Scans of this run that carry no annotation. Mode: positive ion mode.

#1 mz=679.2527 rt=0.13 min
m_z = np.array([337.105, 338.108, 339.112, 365.064, 365.137, 366.140, 367.145, 391.089])
RelativeIntensity = np.array([55, 12, 1, 2, 100, 27, 3, 1])

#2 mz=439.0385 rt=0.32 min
m_z = np.array([80.947, 96.922, 98.919, 135.004, 187.044, 203.052, 216.124, 245.049, 262.130, 263.066, 305.082, 365.106, 366.108, 381.076])
RelativeIntensity = np.array([6, 24, 9, 4, 5, 10, 5, 6, 9, 6, 5, 100, 13, 20])

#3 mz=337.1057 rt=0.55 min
m_z = np.array([105.033, 110.070, 120.080, 136.076, 149.059, 166.086, 183.151, 335.188, 337.106])
RelativeIntensity = np.array([6, 3, 18, 3, 3, 4, 3, 3, 100])

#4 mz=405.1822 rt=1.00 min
m_z = np.array([105.034, 143.109, 181.054, 188.073, 199.065, 217.076, 218.081, 227.060, 235.088, 236.089, 245.071, 246.073, 263.081, 341.166])
RelativeIntensity = np.array([5, 7, 11, 5, 33, 100, 11, 10, 40, 5, 74, 9, 33, 7])

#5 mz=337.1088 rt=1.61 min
m_z = np.array([105.036, 139.040, 197.016, 215.020, 301.125, 335.177, 337.110])
RelativeIntensity = np.array([5, 11, 4, 4, 3, 4, 100])

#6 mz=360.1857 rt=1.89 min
m_z = np.array([105.035, 106.040, 139.043, 149.060, 163.078, 164.082, 181.023, 181.051, 182.055, 197.019, 199.030, 215.029, 217.042, 235.053])
RelativeIntensity = np.array([83, 10, 4, 6, 100, 10, 4, 23, 5, 4, 13, 4, 21, 23])

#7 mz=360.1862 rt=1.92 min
m_z = np.array([105.035, 106.038, 149.060, 163.078, 164.082, 171.073, 181.054, 182.054, 199.031, 217.041, 235.052, 236.059])
RelativeIntensity = np.array([60, 6, 5, 100, 5, 3, 15, 3, 11, 26, 24, 3])

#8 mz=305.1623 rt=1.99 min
m_z = np.array([105.036, 122.039, 137.062, 138.065, 139.072, 146.062, 151.043, 153.071, 181.066, 196.991, 233.015, 235.053, 241.093, 305.162])
RelativeIntensity = np.array([2, 2, 45, 5, 2, 2, 2, 2, 2, 2, 2, 2, 2, 100])

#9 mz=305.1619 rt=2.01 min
m_z = np.array([105.036, 122.039, 137.062, 138.065, 153.073, 155.037, 181.065, 188.076, 213.094, 217.042, 235.055, 241.088, 305.162])
RelativeIntensity = np.array([2, 2, 20, 2, 1, 1, 1, 1, 1, 1, 1, 1, 100])

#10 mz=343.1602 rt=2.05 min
m_z = np.array([95.051, 105.036, 106.039, 149.064, 163.078, 164.082, 165.059, 193.051])
RelativeIntensity = np.array([3, 96, 8, 3, 100, 15, 4, 2])

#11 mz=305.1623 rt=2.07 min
m_z = np.array([122.037, 137.062, 138.065, 153.073, 181.066, 305.162])
RelativeIntensity = np.array([1, 12, 2, 1, 1, 100])

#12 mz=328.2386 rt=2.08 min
m_z = np.array([89.063, 105.035, 109.066, 133.088, 149.063, 197.018, 217.043, 283.178])
RelativeIntensity = np.array([8, 30, 3, 10, 100, 3, 3, 3])

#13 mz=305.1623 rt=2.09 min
m_z = np.array([105.035, 122.039, 137.062, 138.066, 305.163])
RelativeIntensity = np.array([1, 1, 12, 1, 100])

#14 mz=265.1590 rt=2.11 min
m_z = np.array([72.083, 103.056, 105.037, 120.083, 121.083, 131.050, 149.062, 166.090, 175.089, 197.013, 203.060, 215.021])
RelativeIntensity = np.array([56, 4, 5, 100, 5, 6, 5, 18, 4, 6, 3, 4])

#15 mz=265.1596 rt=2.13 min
m_z = np.array([72.083, 73.086, 103.056, 105.046, 120.083, 121.087, 131.053, 146.063, 149.063, 161.068, 166.088, 197.015, 203.063, 215.023])
RelativeIntensity = np.array([70, 3, 5, 3, 100, 9, 5, 3, 7, 3, 24, 6, 3, 5])

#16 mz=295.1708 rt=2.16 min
m_z = np.array([86.097, 91.055, 103.041, 118.068, 119.051, 130.085, 136.078, 137.080, 156.138, 197.017, 215.029, 285.071])
RelativeIntensity = np.array([2, 12, 2, 2, 13, 2, 100, 6, 1, 2, 3, 2])

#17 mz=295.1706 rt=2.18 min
m_z = np.array([91.056, 92.060, 103.040, 118.066, 119.052, 132.082, 136.078, 137.080, 179.007, 197.017, 215.028, 275.111])
RelativeIntensity = np.array([14, 2, 3, 2, 14, 2, 100, 6, 2, 2, 6, 2])

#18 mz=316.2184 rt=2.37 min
m_z = np.array([81.071, 84.082, 102.093, 103.098, 105.036, 106.040, 115.041, 123.119, 128.110, 149.063, 150.066, 151.069, 197.085, 316.218])
RelativeIntensity = np.array([2, 2, 24, 1, 32, 3, 3, 8, 3, 100, 11, 1, 1, 6])

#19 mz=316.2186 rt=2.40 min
m_z = np.array([81.071, 84.082, 95.051, 102.093, 105.035, 106.039, 115.042, 123.119, 128.109, 149.063, 150.066, 316.217])
RelativeIntensity = np.array([1, 2, 1, 20, 32, 2, 3, 7, 2, 100, 11, 3])

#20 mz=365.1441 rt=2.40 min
m_z = np.array([105.034, 156.080, 167.074, 168.083, 209.081, 243.105, 347.101, 347.175, 348.176, 363.175, 365.143])
RelativeIntensity = np.array([4, 3, 21, 4, 6, 4, 3, 100, 9, 12, 44])

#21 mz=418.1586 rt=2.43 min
m_z = np.array([116.073, 123.047, 139.041, 147.047, 151.042, 152.046, 165.058, 181.054, 209.082, 258.140, 285.079, 303.094, 304.098, 398.174])
RelativeIntensity = np.array([13, 19, 13, 13, 100, 7, 20, 11, 7, 8, 9, 65, 13, 7])

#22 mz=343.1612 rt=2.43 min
m_z = np.array([86.098, 105.036, 106.039, 109.078, 125.062, 153.059, 163.044, 163.079, 164.082, 165.087, 181.052, 185.084, 193.139, 211.146])
RelativeIntensity = np.array([3, 85, 10, 3, 3, 9, 4, 100, 10, 3, 10, 9, 6, 6])

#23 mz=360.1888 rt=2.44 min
m_z = np.array([87.046, 105.035, 106.037, 123.045, 129.057, 133.088, 149.064, 153.058, 163.079, 164.083, 167.075, 181.052, 191.074, 208.102])
RelativeIntensity = np.array([10, 86, 8, 9, 6, 7, 5, 5, 100, 9, 44, 7, 19, 16])

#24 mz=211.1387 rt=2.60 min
m_z = np.array([77.040, 95.052, 97.078, 99.046, 105.036, 106.038, 149.064, 169.126, 185.075])
RelativeIntensity = np.array([8, 33, 4, 12, 100, 4, 56, 4, 9])

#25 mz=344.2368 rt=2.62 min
m_z = np.array([89.062, 90.066, 105.036, 106.040, 107.074, 133.089, 134.093, 163.080, 164.083, 177.117, 221.145, 239.155, 283.183, 327.207])
RelativeIntensity = np.array([100, 3, 26, 3, 4, 83, 5, 26, 3, 22, 3, 3, 3, 13])

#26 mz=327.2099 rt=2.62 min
m_z = np.array([86.097, 87.046, 89.062, 90.064, 107.051, 107.074, 133.089, 166.054, 177.117, 239.108, 283.183, 307.156, 325.172, 327.206])
RelativeIntensity = np.array([3, 6, 100, 3, 3, 4, 57, 3, 12, 5, 5, 5, 8, 3])

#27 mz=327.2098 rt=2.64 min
m_z = np.array([89.062, 91.057, 107.052, 119.050, 120.085, 126.057, 133.089, 136.079, 166.054, 177.117, 229.163, 239.107, 261.071, 325.173])
RelativeIntensity = np.array([98, 12, 13, 11, 13, 10, 28, 100, 11, 9, 9, 11, 9, 16])

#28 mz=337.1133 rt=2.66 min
m_z = np.array([105.036, 110.073, 153.055, 180.082, 217.079, 261.075, 279.101, 291.145, 335.194, 337.113])
RelativeIntensity = np.array([5, 34, 6, 34, 6, 5, 5, 6, 5, 100])

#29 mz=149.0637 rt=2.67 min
m_z = np.array([77.041, 95.052, 105.037, 106.042, 149.063])
RelativeIntensity = np.array([20, 34, 100, 5, 17])

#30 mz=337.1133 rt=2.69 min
m_z = np.array([86.098, 105.037, 110.074, 128.107, 149.064, 150.067, 151.035, 167.078, 180.081, 208.076, 217.081, 233.076, 335.203, 337.112])
RelativeIntensity = np.array([9, 11, 45, 7, 9, 7, 7, 7, 68, 9, 9, 7, 7, 100])

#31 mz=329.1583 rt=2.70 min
m_z = np.array([91.056, 105.036, 106.039, 119.052, 120.083, 136.079, 137.083, 149.064, 166.089, 265.160, 267.179, 283.171, 309.189, 327.198])
RelativeIntensity = np.array([4, 22, 4, 8, 4, 45, 4, 100, 3, 5, 3, 4, 7, 11])

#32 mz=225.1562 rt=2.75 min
m_z = np.array([95.062, 95.087, 96.070, 109.079, 110.090, 111.093, 123.093, 137.108, 149.101, 179.122, 179.159, 180.159, 207.154, 208.159])
RelativeIntensity = np.array([9, 3, 19, 14, 3, 2, 3, 3, 2, 3, 32, 3, 100, 10])

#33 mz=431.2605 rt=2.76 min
m_z = np.array([86.099, 132.106, 142.052, 151.043, 159.081, 183.116, 187.076, 188.080, 203.145, 229.124, 254.159, 300.162, 303.092, 318.175])
RelativeIntensity = np.array([35, 37, 9, 19, 100, 9, 59, 9, 17, 55, 9, 15, 24, 21])

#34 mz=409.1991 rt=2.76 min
m_z = np.array([86.098, 106.032, 109.031, 124.042, 141.060, 164.114, 212.132, 230.144, 250.080, 268.091, 323.205, 391.205, 392.209, 407.199])
RelativeIntensity = np.array([11, 17, 19, 47, 13, 16, 14, 17, 10, 33, 31, 100, 14, 13])

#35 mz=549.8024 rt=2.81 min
m_z = np.array([86.099, 129.106, 148.065, 171.119, 199.113, 227.108, 233.082, 242.193, 261.150, 284.128, 337.113, 338.116, 355.204, 399.162])
RelativeIntensity = np.array([14, 53, 26, 8, 15, 10, 15, 11, 11, 9, 100, 24, 13, 42])

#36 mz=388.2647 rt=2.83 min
m_z = np.array([89.062, 90.066, 110.073, 133.090, 134.093, 174.118, 177.117, 188.097, 221.144, 223.163, 235.151, 283.178, 327.207, 371.238])
RelativeIntensity = np.array([85, 4, 4, 100, 5, 3, 31, 3, 3, 3, 4, 3, 4, 14])

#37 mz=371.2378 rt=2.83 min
m_z = np.array([89.062, 90.066, 107.075, 117.062, 130.070, 132.083, 133.090, 136.079, 144.084, 149.063, 159.095, 160.101, 177.117, 369.168])
RelativeIntensity = np.array([100, 4, 3, 3, 3, 4, 76, 3, 5, 4, 13, 6, 13, 3])

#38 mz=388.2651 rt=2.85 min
m_z = np.array([87.045, 89.062, 103.042, 110.073, 126.059, 133.090, 134.093, 177.116, 188.096, 200.136, 214.152, 283.181, 371.235, 386.175])
RelativeIntensity = np.array([5, 100, 7, 6, 6, 90, 5, 23, 5, 4, 4, 7, 9, 4])

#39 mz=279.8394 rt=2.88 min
m_z = np.array([70.068, 86.099, 110.074, 111.075, 124.091, 148.091, 153.107, 157.138, 166.065, 175.124, 178.139, 223.161, 252.088, 269.113])
RelativeIntensity = np.array([30, 45, 100, 7, 7, 14, 18, 9, 12, 20, 20, 27, 9, 18])

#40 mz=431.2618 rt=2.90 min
m_z = np.array([86.099, 132.106, 141.070, 151.044, 157.138, 159.081, 183.118, 187.078, 201.129, 203.145, 229.125, 230.129, 300.164, 303.095])
RelativeIntensity = np.array([89, 59, 12, 59, 14, 89, 15, 41, 61, 42, 100, 12, 16, 62])

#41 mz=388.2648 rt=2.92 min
m_z = np.array([86.098, 89.063, 110.073, 133.091, 157.081, 181.053, 200.136, 201.139, 232.126, 278.146, 279.159, 322.211, 323.213, 386.176])
RelativeIntensity = np.array([3, 8, 3, 7, 3, 3, 77, 13, 11, 3, 3, 24, 6, 100])

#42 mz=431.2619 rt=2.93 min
m_z = np.array([86.099, 123.048, 132.107, 139.042, 147.048, 151.043, 159.082, 165.059, 181.054, 187.078, 201.128, 203.144, 229.126, 303.095])
RelativeIntensity = np.array([40, 17, 18, 17, 16, 100, 29, 13, 11, 16, 27, 15, 28, 92])

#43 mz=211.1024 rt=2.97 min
m_z = np.array([77.039, 91.059, 95.050, 105.037, 105.070, 107.090, 119.063, 123.047, 149.064, 150.069, 167.077, 193.044, 193.142, 195.098])
RelativeIntensity = np.array([7, 9, 14, 100, 6, 8, 8, 8, 51, 9, 11, 9, 11, 29])

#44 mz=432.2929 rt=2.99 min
m_z = np.array([87.046, 89.063, 90.066, 131.074, 133.090, 134.093, 151.045, 177.118, 178.122, 221.144, 303.095, 371.236, 415.265, 416.273])
RelativeIntensity = np.array([6, 90, 3, 3, 100, 7, 6, 33, 4, 5, 4, 4, 14, 2])

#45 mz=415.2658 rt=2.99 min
m_z = np.array([86.099, 87.046, 89.062, 90.065, 107.074, 131.075, 133.090, 134.094, 177.117, 231.061, 239.130, 240.138, 240.205, 301.222])
RelativeIntensity = np.array([4, 5, 100, 7, 7, 6, 94, 6, 17, 7, 21, 5, 4, 4])

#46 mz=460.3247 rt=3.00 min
m_z = np.array([89.062, 133.090, 177.118, 213.049, 231.061, 247.093, 249.072, 283.157, 287.090, 305.100, 306.102, 440.190, 458.198, 460.327])
RelativeIntensity = np.array([22, 33, 14, 15, 46, 18, 59, 9, 35, 100, 13, 21, 40, 9])

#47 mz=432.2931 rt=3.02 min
m_z = np.array([70.069, 86.099, 87.048, 89.063, 103.042, 133.090, 151.044, 157.138, 177.120, 247.121, 249.070, 261.118, 303.097, 415.270])
RelativeIntensity = np.array([16, 16, 19, 87, 39, 100, 31, 20, 29, 57, 19, 16, 30, 17])

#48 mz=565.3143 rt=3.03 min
m_z = np.array([86.100, 143.123, 157.102, 167.076, 217.093, 231.062, 237.095, 249.075, 262.078, 279.107, 296.134, 337.115, 338.120, 387.143])
RelativeIntensity = np.array([59, 26, 34, 35, 30, 26, 26, 49, 45, 52, 72, 100, 22, 26])

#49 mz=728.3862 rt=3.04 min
m_z = np.array([86.099, 129.107, 148.065, 201.129, 229.125, 261.153, 303.095, 358.172, 399.162, 471.261, 597.266, 598.314, 659.306, 728.387])
RelativeIntensity = np.array([44, 29, 39, 65, 100, 39, 18, 67, 35, 19, 19, 25, 20, 22])

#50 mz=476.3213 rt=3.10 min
m_z = np.array([87.047, 89.063, 90.066, 131.075, 133.090, 134.094, 177.118, 178.121, 221.146, 265.175, 267.163, 415.267, 459.295, 460.297])
RelativeIntensity = np.array([4, 63, 3, 3, 100, 7, 36, 3, 6, 3, 4, 3, 17, 4])

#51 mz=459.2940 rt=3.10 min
m_z = np.array([87.047, 89.063, 90.067, 107.074, 131.073, 133.090, 134.094, 135.090, 177.118, 181.057, 201.131, 249.121, 275.099, 459.295])
RelativeIntensity = np.array([7, 100, 7, 5, 4, 94, 9, 2, 23, 2, 2, 3, 2, 3])

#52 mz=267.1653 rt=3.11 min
m_z = np.array([128.066, 129.074, 131.090, 141.074, 144.062, 157.070, 159.086, 170.078, 171.085, 187.082, 189.098, 203.076, 204.085, 249.120])
RelativeIntensity = np.array([21, 40, 41, 23, 33, 28, 97, 27, 26, 56, 23, 25, 43, 100])

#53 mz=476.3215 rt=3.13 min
m_z = np.array([87.047, 89.063, 90.067, 103.042, 133.090, 134.092, 177.119, 189.097, 221.147, 233.082, 267.169, 327.212, 415.275, 459.293])
RelativeIntensity = np.array([8, 77, 4, 9, 100, 9, 34, 3, 5, 3, 8, 3, 4, 14])

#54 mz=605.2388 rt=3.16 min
m_z = np.array([167.075, 193.094, 213.131, 249.120, 250.121, 291.129, 292.133, 293.145, 296.206, 337.114, 365.146, 445.195, 446.202, 605.240])
RelativeIntensity = np.array([14, 6, 8, 12, 5, 31, 4, 4, 5, 10, 17, 19, 5, 100])

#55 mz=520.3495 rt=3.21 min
m_z = np.array([87.046, 89.063, 90.066, 131.074, 133.090, 134.093, 175.102, 177.118, 178.122, 219.109, 221.147, 265.174, 503.322, 504.329])
RelativeIntensity = np.array([4, 59, 3, 3, 100, 7, 3, 39, 4, 4, 9, 3, 19, 4])

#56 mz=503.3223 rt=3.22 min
m_z = np.array([86.099, 87.047, 89.063, 90.066, 123.049, 131.076, 133.090, 134.094, 175.103, 177.024, 177.118, 223.070, 291.131, 329.075])
RelativeIntensity = np.array([3, 9, 100, 5, 4, 3, 99, 9, 3, 10, 26, 4, 4, 4])

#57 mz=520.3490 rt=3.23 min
m_z = np.array([87.048, 89.063, 103.043, 107.072, 131.074, 133.090, 134.095, 175.104, 177.118, 178.122, 219.109, 221.146, 337.119, 503.323])
RelativeIntensity = np.array([8, 81, 5, 5, 5, 100, 6, 5, 38, 5, 6, 8, 6, 15])

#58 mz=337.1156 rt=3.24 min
m_z = np.array([105.034, 126.060, 133.086, 136.066, 137.065, 147.086, 148.065, 181.053, 204.129, 215.031, 321.183, 335.158, 335.193, 337.114])
RelativeIntensity = np.array([9, 19, 5, 28, 7, 6, 6, 8, 8, 8, 11, 23, 12, 100])

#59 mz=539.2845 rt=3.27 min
m_z = np.array([123.046, 167.075, 181.055, 182.058, 199.067, 219.107, 281.145, 283.161, 325.102, 337.116, 343.116, 481.279, 537.300, 539.284])
RelativeIntensity = np.array([4, 4, 83, 8, 6, 4, 6, 9, 9, 9, 5, 9, 6, 100])

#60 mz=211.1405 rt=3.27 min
m_z = np.array([77.041, 91.055, 93.075, 95.052, 97.067, 105.037, 105.075, 106.040, 125.064, 149.065, 150.069])
RelativeIntensity = np.array([7, 5, 5, 14, 4, 100, 6, 7, 7, 46, 8])

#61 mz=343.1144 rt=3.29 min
m_z = np.array([85.031, 97.032, 105.037, 123.048, 125.064, 140.052, 153.060, 155.076, 163.081, 171.071, 181.056, 182.059, 199.067, 341.208])
RelativeIntensity = np.array([2, 2, 10, 2, 2, 11, 7, 4, 10, 4, 100, 8, 3, 2])

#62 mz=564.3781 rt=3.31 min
m_z = np.array([87.047, 89.063, 131.076, 133.091, 134.094, 175.102, 177.118, 178.121, 221.146, 249.120, 337.118, 547.350, 548.354, 564.379])
RelativeIntensity = np.array([4, 53, 5, 100, 6, 4, 39, 4, 6, 7, 5, 20, 4, 4])

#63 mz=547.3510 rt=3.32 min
m_z = np.array([87.047, 89.063, 90.066, 133.091, 134.093, 177.118, 221.146, 233.086, 249.122, 267.170, 285.140, 307.163, 337.116, 338.123])
RelativeIntensity = np.array([7, 88, 6, 100, 7, 34, 6, 7, 6, 6, 9, 9, 41, 9])

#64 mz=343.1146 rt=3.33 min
m_z = np.array([86.099, 97.033, 105.037, 140.052, 153.061, 155.076, 163.081, 164.084, 171.070, 181.056, 182.060, 185.171, 230.147, 341.204])
RelativeIntensity = np.array([4, 3, 39, 12, 9, 4, 35, 4, 3, 100, 8, 3, 3, 4])

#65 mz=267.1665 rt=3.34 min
m_z = np.array([128.066, 129.074, 131.091, 144.062, 157.070, 159.086, 170.079, 187.082, 203.077, 204.084, 249.121, 249.156, 265.150, 267.166])
RelativeIntensity = np.array([2, 5, 3, 3, 4, 8, 3, 4, 3, 4, 7, 16, 5, 100])

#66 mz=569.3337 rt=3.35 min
m_z = np.array([137.065, 151.043, 167.078, 181.056, 249.121, 250.124, 267.166, 268.172, 301.143, 323.159, 325.174, 329.136, 337.115, 569.335])
RelativeIntensity = np.array([2, 2, 3, 5, 15, 2, 8, 2, 2, 2, 2, 2, 3, 100])

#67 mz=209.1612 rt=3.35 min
m_z = np.array([77.042, 81.073, 91.059, 95.054, 95.089, 105.037, 105.075, 119.088, 121.105, 123.084, 131.093, 135.083, 149.065, 151.116])
RelativeIntensity = np.array([13, 10, 8, 27, 10, 100, 17, 13, 8, 23, 10, 8, 47, 9])

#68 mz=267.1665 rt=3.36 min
m_z = np.array([115.057, 129.073, 131.089, 144.063, 159.086, 187.081, 189.103, 204.085, 215.029, 249.124, 249.155, 250.158, 265.152, 267.166])
RelativeIntensity = np.array([2, 3, 2, 2, 4, 3, 2, 3, 2, 4, 18, 2, 3, 100])

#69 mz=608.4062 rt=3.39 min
m_z = np.array([87.047, 89.063, 131.075, 133.091, 134.095, 175.104, 177.119, 178.122, 221.146, 267.166, 365.148, 591.380, 592.383, 608.405])
RelativeIntensity = np.array([5, 58, 5, 100, 8, 4, 38, 4, 8, 32, 5, 20, 7, 7])

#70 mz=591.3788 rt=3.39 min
m_z = np.array([87.048, 89.063, 90.066, 131.075, 133.091, 134.094, 175.103, 177.119, 178.124, 181.058, 221.149, 267.167, 275.099, 315.169])
RelativeIntensity = np.array([8, 82, 4, 5, 100, 7, 5, 32, 3, 4, 4, 6, 3, 5])

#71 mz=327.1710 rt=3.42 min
m_z = np.array([103.058, 122.041, 131.054, 133.070, 135.084, 137.065, 138.068, 145.070, 151.080, 163.081, 175.081, 247.096, 301.143, 325.211])
RelativeIntensity = np.array([8, 6, 15, 18, 11, 100, 8, 9, 12, 29, 5, 6, 6, 11])

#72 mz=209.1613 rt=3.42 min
m_z = np.array([77.042, 91.057, 93.074, 95.052, 99.045, 105.038, 105.075, 106.044, 107.090, 109.069, 123.085, 133.106, 149.064, 151.115])
RelativeIntensity = np.array([9, 8, 12, 16, 12, 100, 11, 10, 9, 10, 30, 10, 47, 21])

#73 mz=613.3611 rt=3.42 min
m_z = np.array([151.044, 181.056, 267.167, 268.171, 285.140, 319.118, 349.177, 351.152, 351.189, 353.203, 367.185, 367.223, 369.236, 613.362])
RelativeIntensity = np.array([2, 9, 12, 6, 3, 6, 2, 2, 5, 3, 3, 2, 2, 100])

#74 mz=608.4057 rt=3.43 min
m_z = np.array([89.063, 103.043, 133.090, 177.119, 181.056, 267.167, 268.170, 285.141, 291.131, 293.144, 337.117, 349.176, 365.147, 591.383])
RelativeIntensity = np.array([16, 5, 25, 12, 9, 100, 14, 5, 12, 5, 4, 5, 14, 5])

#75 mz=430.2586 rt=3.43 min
m_z = np.array([81.073, 84.085, 99.048, 102.095, 115.043, 123.122, 159.071, 160.075, 176.098, 181.056, 216.131, 217.134, 242.147, 430.258])
RelativeIntensity = np.array([2, 3, 5, 6, 11, 15, 31, 2, 3, 2, 100, 12, 7, 11])

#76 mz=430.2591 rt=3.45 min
m_z = np.array([81.074, 99.048, 115.044, 123.122, 159.071, 167.078, 216.131, 217.135, 242.148, 245.078, 263.089, 301.105, 319.119, 430.258])
RelativeIntensity = np.array([8, 7, 9, 21, 34, 9, 100, 11, 8, 14, 13, 7, 13, 15])

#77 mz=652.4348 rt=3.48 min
m_z = np.array([87.047, 89.063, 133.091, 134.094, 175.103, 177.119, 178.123, 221.147, 307.162, 337.117, 338.119, 635.408, 636.413, 652.434])
RelativeIntensity = np.array([6, 53, 100, 6, 7, 38, 5, 9, 6, 93, 17, 20, 7, 12])

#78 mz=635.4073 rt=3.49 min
m_z = np.array([87.048, 89.063, 133.091, 167.075, 177.120, 250.164, 291.131, 307.162, 321.144, 323.156, 337.118, 351.190, 353.203, 357.228])
RelativeIntensity = np.array([12, 63, 100, 9, 39, 13, 19, 12, 25, 19, 19, 11, 11, 10])

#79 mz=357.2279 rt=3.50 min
m_z = np.array([81.073, 84.083, 99.048, 102.095, 115.043, 123.121, 143.099, 145.055, 159.071, 163.081, 202.115, 216.131, 217.134, 250.163])
RelativeIntensity = np.array([16, 12, 20, 13, 28, 34, 52, 31, 53, 13, 84, 100, 11, 9])

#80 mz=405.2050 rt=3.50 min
m_z = np.array([86.099, 131.053, 133.069, 137.064, 149.064, 159.088, 161.068, 163.082, 167.077, 168.080, 181.055, 193.093, 219.110, 403.199])
RelativeIntensity = np.array([5, 5, 5, 5, 5, 5, 13, 11, 100, 10, 5, 9, 5, 5])

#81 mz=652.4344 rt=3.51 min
m_z = np.array([89.064, 103.042, 133.090, 177.118, 181.058, 263.089, 307.164, 335.165, 337.117, 338.120, 339.120, 351.189, 465.195, 469.228])
RelativeIntensity = np.array([6, 4, 14, 7, 3, 2, 3, 2, 100, 19, 5, 2, 4, 9])

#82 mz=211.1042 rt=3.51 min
m_z = np.array([77.040, 79.059, 91.058, 93.076, 95.051, 97.069, 105.038, 106.041, 123.082, 131.090, 137.065, 149.065, 150.069, 151.045])
RelativeIntensity = np.array([4, 6, 6, 4, 10, 4, 100, 7, 4, 4, 5, 42, 6, 4])

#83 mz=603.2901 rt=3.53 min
m_z = np.array([181.057, 227.068, 245.079, 246.082, 263.090, 264.093, 281.101, 415.179, 416.182, 417.183, 419.173, 433.189, 434.192])
RelativeIntensity = np.array([2, 6, 22, 2, 54, 5, 4, 100, 22, 4, 1, 6, 1])

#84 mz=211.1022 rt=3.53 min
m_z = np.array([77.042, 85.068, 91.056, 95.052, 103.058, 105.037, 106.046, 107.089, 123.046, 123.085, 137.065, 149.065, 153.026, 167.077])
RelativeIntensity = np.array([5, 5, 8, 13, 4, 100, 7, 4, 5, 5, 7, 53, 4, 23])

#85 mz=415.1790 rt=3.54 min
m_z = np.array([173.066, 189.051, 207.062, 209.056, 211.114, 227.067, 228.071, 245.079, 246.082, 263.090, 264.094, 281.102, 412.256, 415.179])
RelativeIntensity = np.array([2, 4, 2, 5, 2, 26, 2, 91, 9, 100, 10, 6, 2, 7])

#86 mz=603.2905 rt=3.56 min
m_z = np.array([181.056, 227.068, 245.079, 246.083, 263.090, 264.094, 265.092, 281.102, 415.180, 416.183, 417.185, 433.190, 434.196])
RelativeIntensity = np.array([4, 7, 25, 2, 63, 6, 1, 5, 100, 20, 4, 6, 1])

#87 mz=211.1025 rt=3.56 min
m_z = np.array([95.053, 95.090, 105.038, 106.042, 107.052, 109.107, 119.090, 123.083, 133.108, 137.064, 149.066, 150.071, 167.074, 171.040])
RelativeIntensity = np.array([13, 6, 100, 13, 6, 6, 5, 7, 6, 6, 34, 7, 12, 7])

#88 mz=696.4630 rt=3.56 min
m_z = np.array([89.063, 131.075, 133.091, 134.093, 175.102, 177.119, 221.150, 351.191, 381.202, 509.225, 511.241, 679.437, 680.446, 696.464])
RelativeIntensity = np.array([56, 8, 100, 8, 7, 46, 10, 9, 7, 6, 14, 16, 10, 20])

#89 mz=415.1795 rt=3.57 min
m_z = np.array([141.108, 169.104, 173.067, 189.051, 209.058, 211.116, 217.091, 227.067, 245.079, 246.083, 263.090, 264.094, 281.102, 415.180])
RelativeIntensity = np.array([14, 6, 4, 4, 4, 31, 4, 24, 95, 8, 100, 6, 8, 5])

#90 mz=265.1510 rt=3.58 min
m_z = np.array([97.068, 123.085, 125.063, 145.068, 145.107, 149.101, 163.118, 167.113, 173.100, 191.114, 207.146, 209.126, 249.156, 265.151])
RelativeIntensity = np.array([17, 8, 29, 16, 11, 22, 9, 10, 7, 14, 10, 23, 17, 100])

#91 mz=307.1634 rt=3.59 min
m_z = np.array([107.089, 120.085, 146.100, 149.102, 151.045, 181.058, 192.106, 227.067, 245.079, 289.150, 291.161, 305.146, 305.204, 307.163])
RelativeIntensity = np.array([3, 5, 5, 3, 2, 3, 3, 4, 3, 8, 3, 5, 3, 100])

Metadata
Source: Homo sapiens
Acquired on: maXis
Preparation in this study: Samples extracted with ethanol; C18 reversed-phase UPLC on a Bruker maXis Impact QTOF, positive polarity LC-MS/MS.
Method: C18 RP-UPLC maXis Impact positive mode
Clinical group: healthy late preterm infant
Material: oral cavity swab
Tags: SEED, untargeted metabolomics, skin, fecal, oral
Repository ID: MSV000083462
